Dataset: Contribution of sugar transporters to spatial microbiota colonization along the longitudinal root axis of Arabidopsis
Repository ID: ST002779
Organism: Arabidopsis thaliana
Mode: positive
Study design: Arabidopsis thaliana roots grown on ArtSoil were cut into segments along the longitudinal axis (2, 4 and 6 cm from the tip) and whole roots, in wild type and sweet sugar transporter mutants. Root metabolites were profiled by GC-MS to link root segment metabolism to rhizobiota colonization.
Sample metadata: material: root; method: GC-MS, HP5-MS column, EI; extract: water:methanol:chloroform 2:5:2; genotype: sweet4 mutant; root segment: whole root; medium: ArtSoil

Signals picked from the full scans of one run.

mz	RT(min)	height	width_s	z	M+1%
89.0	5.13	9.6e3	2	-	-
119.0	5.13	6.7e3	3	-	-
160.1	5.13	3.7e3	1	-	-
144.0	5.14	2.6e3	2	-	-
161.0	5.14	1.6e3	2	-	-
102.0	5.15	5.0e3	2	-	-
99.1	5.15	7.9e3	2	-	-
141.0	5.15	6.8e3	1	-	-
157.1	5.15	6.5e3	1	1	21
121.0	5.15	5.1e3	1	-	-
111.0	5.15	4.8e3	2	-	-
156.0	5.15	3.9e3	2	-	-
139.0	5.15	3.6e3	1	-	-
159.0	5.15	2.0e3	2	-	-
142.1	5.15	1.6e3	3	-	-
137.0	5.15	1.3e4	1	-	-
208.0	5.15	1.0e4	1	1	25
81.0	5.15	9.1e3	2	-	-
115.0	5.15	6.6e3	2	-	-
150.0	5.15	5.4e3	2	-	-
122.9	5.15	2.4e3	2	-	-
237.0	5.15	2.2e3	1	-	-
98.1	5.17	5.5e3	3	-	-
129.0	5.17	1.8e3	2	-	-
159.0	5.19	3.0e3	1	-	-
221.1	5.21	3.9e3	1	1	19
142.0	5.21	1.9e3	2	-	-
235.1	5.21	1.7e3	1	-	-
223.0	5.24	2.1e3	1	1	17
173.1	5.26	3.7e3	1	1	18
178.0	5.27	1.8e3	1	-	-
99.1	5.29	2.7e3	2	-	-
204.1	5.32	5.6e3	1	-	-
189.0	5.32	3.1e3	1	1	22
159.1	5.33	1.2e4	1	1	19
90.0	5.33	1.3e4	1	-	-
116.0	5.33	4.2e3	2	-	-
92.0	5.33	3.8e3	2	-	-
112.0	5.34	5.5e3	1	-	-
97.0	5.34	5.5e3	2	-	-
198.0	5.34	4.2e3	1	-	-
220.1	5.34	4.1e3	1	-	-
228.0	5.34	2.1e3	1	-	-
104.0	5.37	1.3e4	2	-	-
123.0	5.37	1.2e4	1	-	-
125.0	5.37	1.1e4	1	-	-
156.0	5.37	9.5e3	1	-	-
137.0	5.37	8.7e3	1	1	13
87.0	5.37	7.1e3	2	-	-
105.0	5.37	7.0e3	3	-	-
124.0	5.37	5.3e3	1	-	-
231.0	5.37	4.4e3	1	1	18
181.0	5.37	3.7e3	1	1	16
83.0	5.37	2.6e3	2	-	-
177.1	5.37	1.2e4	1	1	17
216.1	5.37	1.0e4	1	1	20
61.0	5.37	8.1e3	2	-	-
96.0	5.37	7.4e3	2	-	-
102.0	5.37	3.8e3	3	-	-
111.0	5.37	3.4e3	2	-	-
228.0	5.38	1.8e3	2	-	-
101.0	5.39	4.9e3	9	-	-
146.1	5.40	8.7e3	15	-	-
249.0	5.40	7.2e3	1	1	25
193.0	5.40	4.7e3	2	1	18
251.0	5.40	3.3e3	1	-	-
178.9	5.40	1.7e3	1	-	-
285.0	5.40	1.7e3	1	-	-
175.0	5.41	1.4e4	1	1	20
189.0	5.41	8.3e3	1	-	-
159.1	5.41	7.2e3	2	-	-
189.9	5.41	2.4e3	1	-	-
161.0	5.41	1.9e3	2	-	-
262.1	5.41	1.2e4	1	-	-
174.0	5.41	3.4e3	1	-	-
95.0	5.41	2.2e3	2	-	-
247.0	5.41	2.1e3	1	1	28
129.0	5.41	1.6e3	3	-	-
160.0	5.42	6.1e3	2	-	-
140.0	5.42	2.6e3	1	-	-
216.0	5.45	7.0e3	1	1	19
93.0	5.45	4.9e3	2	-	-
99.0	5.47	3.5e3	2	-	-
89.0	5.47	5.6e3	2	-	-
112.1	5.51	2.9e3	2	-	-
84.1	5.51	9.3e3	2	-	-
142.1	5.51	8.4e3	1	-	-
99.1	5.51	7.8e3	1	-	-
98.1	5.51	6.3e3	1	-	-
81.0	5.52	9.6e3	1	-	-
155.0	5.52	9.5e3	1	1	18
235.1	5.52	4.0e3	1	-	-
170.0	5.52	2.1e3	1	-	-
124.9	5.52	1.6e3	1	-	-
160.9	5.53	2.5e3	2	-	-
117.0	5.54	1.2e4	2	-	-
128.0	5.58	8.8e3	2	-	-
83.0	5.58	2.7e3	4	-	-
251.0	5.58	2.0e3	1	1	21
95.0	5.61	1.8e3	2	-	-
